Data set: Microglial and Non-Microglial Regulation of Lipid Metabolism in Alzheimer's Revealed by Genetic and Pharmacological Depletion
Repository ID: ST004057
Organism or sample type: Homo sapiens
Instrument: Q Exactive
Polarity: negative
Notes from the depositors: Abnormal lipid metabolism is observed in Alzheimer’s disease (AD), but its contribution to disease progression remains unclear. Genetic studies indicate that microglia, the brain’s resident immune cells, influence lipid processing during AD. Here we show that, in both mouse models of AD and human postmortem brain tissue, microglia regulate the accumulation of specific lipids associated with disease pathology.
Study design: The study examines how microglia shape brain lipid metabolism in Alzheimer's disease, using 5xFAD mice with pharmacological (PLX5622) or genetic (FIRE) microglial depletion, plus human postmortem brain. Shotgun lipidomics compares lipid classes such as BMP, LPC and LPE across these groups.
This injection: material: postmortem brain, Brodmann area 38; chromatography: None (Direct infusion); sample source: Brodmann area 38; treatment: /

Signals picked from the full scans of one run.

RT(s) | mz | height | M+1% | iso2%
2 | 758.251 | 6.1e4 | - | -
3 | 771.425 | 6.5e4 | - | -
3 | 788.575 | 6.1e4 | - | -
3 | 944.505 | 3.5e4 | - | -
4 | 584.946 | 6.0e4 | - | -
6 | 826.547 | 7.0e4 | 71 | -
6 | 776.430 | 6.5e4 | - | -
6 | 736.434 | 6.1e4 | - | -
6 | 888.661 | 5.9e4 | - | -
6 | 943.796 | 5.8e4 | - | -
6 | 887.840 | 5.3e4 | - | -
6 | 580.958 | 5.3e4 | - | -
6 | 903.599 | 5.1e4 | - | -
6 | 630.534 | 5.0e4 | - | -
6 | 957.781 | 4.6e4 | - | -
6 | 667.938 | 4.5e4 | - | -
6 | 641.344 | 4.3e4 | - | -
6 | 935.525 | 4.0e4 | - | -
6 | 838.586 | 7.3e4 | - | -
6 | 847.525 | 7.2e4 | - | -
6 | 749.523 | 7.1e4 | - | -
6 | 608.280 | 6.9e4 | - | -
6 | 604.357 | 6.9e4 | - | -
6 | 716.517 | 6.9e4 | - | -
6 | 816.510 | 6.8e4 | - | -
6 | 573.325 | 6.4e4 | - | -
6 | 736.398 | 6.2e4 | - | -
6 | 805.495 | 6.0e4 | - | -
6 | 765.519 | 5.8e4 | - | -
6 | 858.651 | 5.6e4 | - | -
6 | 793.551 | 5.5e4 | - | -
6 | 700.477 | 5.1e4 | - | -
6 | 915.516 | 5.0e4 | - | -
6 | 709.365 | 4.8e4 | - | -
6 | 552.268 | 4.5e4 | - | -
7 | 752.474 | 5.3e4 | - | -
7 | 610.446 | 4.2e4 | - | -
7 | 580.266 | 6.1e4 | - | -
7 | 975.914 | 5.4e4 | - | -
7 | 824.570 | 5.2e4 | - | -
7 | 560.449 | 5.1e4 | - | -
8 | 681.468 | 5.6e4 | - | -
8 | 848.630 | 5.5e4 | - | -
8 | 835.567 | 5.5e4 | - | -
9 | 584.946 | 6.1e4 | - | -
9 | 846.632 | 5.3e4 | - | -
10 | 852.495 | 3.9e4 | - | -
10 | 569.126 | 3.6e4 | - | -
10 | 616.357 | 6.5e4 | - | -
10 | 715.501 | 5.6e4 | - | -
10 | 624.948 | 4.7e4 | - | -
11 | 807.544 | 7.3e4 | - | -
11 | 933.527 | 6.6e4 | - | -
11 | 854.547 | 6.4e4 | - | -
11 | 630.372 | 6.0e4 | - | -
11 | 595.883 | 5.6e4 | - | -
11 | 901.518 | 5.5e4 | - | -
11 | 802.513 | 5.4e4 | - | -
12 | 788.573 | 7.4e4 | - | -
12 | 741.009 | 6.0e4 | - | -
12 | 765.519 | 5.0e4 | - | -
13 | 992.915 | 5.5e4 | - | -
13 | 625.939 | 5.4e4 | - | -
13 | 776.429 | 5.2e4 | - | -
13 | 754.423 | 4.8e4 | - | -
14 | 780.548 | 7.7e4 | - | -
14 | 864.495 | 7.3e4 | - | -
14 | 809.930 | 6.5e4 | - | -
14 | 905.511 | 6.2e4 | - | -
14 | 779.536 | 6.2e4 | - | -
14 | 753.984 | 5.5e4 | - | -
14 | 717.465 | 5.1e4 | - | -
14 | 805.533 | 4.0e4 | - | -
14 | 557.330 | 4.0e4 | - | -
15 | 763.397 | 4.3e4 | - | -
16 | 820.528 | 5.2e4 | - | -
17 | 826.549 | 7.2e4 | - | -
17 | 870.506 | 6.5e4 | - | -
17 | 630.535 | 6.2e4 | - | -
17 | 805.495 | 6.0e4 | - | -
17 | 935.525 | 5.5e4 | - | -
17 | 964.489 | 5.3e4 | - | -
17 | 872.667 | 4.4e4 | - | -
18 | 847.637 | 7.7e4 | - | -
18 | 976.776 | 7.6e4 | - | -
18 | 979.557 | 6.6e4 | - | -
18 | 880.527 | 6.5e4 | - | -
18 | 754.489 | 6.5e4 | - | -
18 | 658.377 | 6.1e4 | - | -
18 | 579.273 | 5.6e4 | - | -
18 | 933.526 | 5.2e4 | - | -
18 | 602.340 | 5.0e4 | - | -
18 | 921.842 | 4.6e4 | - | -
18 | 913.520 | 4.3e4 | - | -
18 | 751.521 | 7.8e4 | - | -
18 | 679.359 | 7.0e4 | - | -
18 | 847.545 | 6.0e4 | - | -
18 | 947.506 | 5.8e4 | - | -
18 | 856.500 | 5.7e4 | - | -
18 | 783.494 | 5.1e4 | - | -
19 | 903.598 | 7.9e4 | - | -
19 | 741.984 | 6.3e4 | - | -
19 | 651.401 | 5.1e4 | - | -
20 | 574.309 | 6.1e4 | - | -
20 | 858.651 | 6.0e4 | - | -
20 | 606.335 | 5.0e4 | - | -
21 | 807.566 | 7.0e4 | - | -
21 | 580.358 | 6.9e4 | - | -
21 | 820.528 | 6.9e4 | - | -
22 | 870.615 | 7.9e4 | - | -
22 | 871.563 | 7.8e4 | - | -
22 | 617.365 | 7.6e4 | - | -
22 | 863.603 | 7.4e4 | - | -
22 | 843.530 | 7.4e4 | - | -
22 | 826.549 | 7.3e4 | - | -
22 | 828.548 | 7.2e4 | - | -
22 | 723.450 | 6.9e4 | - | -
22 | 916.512 | 6.7e4 | - | -
22 | 700.412 | 6.7e4 | - | -
22 | 944.504 | 6.2e4 | - | -
22 | 908.529 | 6.0e4 | - | -
22 | 706.387 | 5.9e4 | - | -
22 | 880.507 | 5.8e4 | - | -
22 | 856.498 | 5.8e4 | - | -
22 | 716.408 | 5.8e4 | - | -
22 | 844.599 | 7.7e4 | - | -
22 | 931.629 | 7.7e4 | - | -
22 | 822.572 | 7.6e4 | - | -
22 | 919.537 | 7.2e4 | - | -
22 | 804.530 | 7.0e4 | - | -
22 | 944.468 | 5.1e4 | - | -
24 | 780.548 | 7.4e4 | - | -
24 | 741.010 | 5.2e4 | - | -
24 | 901.518 | 7.4e4 | - | -
24 | 753.482 | 6.9e4 | - | -
24 | 681.467 | 5.7e4 | - | -
25 | 559.468 | 7.4e4 | - | -
25 | 889.555 | 7.1e4 | - | -
25 | 888.661 | 7.0e4 | - | -
25 | 848.630 | 6.7e4 | - | -
25 | 838.585 | 6.3e4 | - | -
25 | 736.435 | 6.2e4 | - | -
25 | 921.489 | 6.1e4 | - | -
25 | 783.494 | 5.7e4 | - | -
25 | 702.392 | 4.8e4 | - | -
25 | 700.981 | 6.3e4 | - | -
25 | 776.429 | 6.3e4 | - | -
25 | 919.665 | 5.7e4 | - | -
26 | 835.567 | 7.8e4 | - | -
26 | 585.483 | 7.4e4 | - | -
26 | 893.530 | 5.9e4 | - | -
26 | 849.504 | 6.9e4 | - | -
26 | 879.493 | 5.7e4 | - | -
26 | 777.520 | 5.4e4 | - | -
26 | 857.459 | 4.0e4 | - | -
27 | 563.499 | 7.0e4 | - | -
27 | 701.989 | 6.4e4 | - | -
27 | 753.010 | 6.4e4 | - | -
27 | 736.398 | 6.2e4 | - | -
27 | 581.366 | 5.8e4 | - | -
28 | 843.531 | 5.4e4 | - | -
30 | 780.549 | 5.5e4 | - | -
30 | 831.531 | 6.6e4 | - | -
30 | 947.506 | 6.2e4 | - | -
31 | 896.484 | 6.4e4 | - | -
31 | 763.397 | 6.4e4 | - | -
32 | 919.666 | 7.6e4 | - | -
32 | 849.505 | 7.3e4 | - | -
32 | 745.552 | 6.2e4 | - | -
32 | 921.843 | 5.9e4 | - | -
32 | 764.004 | 5.3e4 | - | -
32 | 629.369 | 7.7e4 | - | -
32 | 683.495 | 7.5e4 | - | -
32 | 807.543 | 7.2e4 | - | -
32 | 665.434 | 7.1e4 | - | -
32 | 783.493 | 7.0e4 | - | -
32 | 743.536 | 7.0e4 | - | -
32 | 617.365 | 7.0e4 | - | -
32 | 931.629 | 6.6e4 | - | -
32 | 602.341 | 6.1e4 | - | -
32 | 586.309 | 6.0e4 | - | -
32 | 777.520 | 6.0e4 | - | -
32 | 745.515 | 5.7e4 | - | -
32 | 709.958 | 5.5e4 | - | -
32 | 718.460 | 5.5e4 | - | -
33 | 759.494 | 7.7e4 | - | -
33 | 936.930 | 7.7e4 | - | -
33 | 608.315 | 6.6e4 | - | -
33 | 688.376 | 6.4e4 | - | -
33 | 805.494 | 6.2e4 | - | -
34 | 864.530 | 4.7e4 | - | -
36 | 843.530 | 7.5e4 | - | -
36 | 572.476 | 7.5e4 | - | -
36 | 857.460 | 7.1e4 | - | -
36 | 620.351 | 6.7e4 | - | -
36 | 854.574 | 6.0e4 | - | -
36 | 915.516 | 5.5e4 | - | -
38 | 901.517 | 7.3e4 | - | -
38 | 854.547 | 6.3e4 | - | -
38 | 563.499 | 4.4e4 | - | -
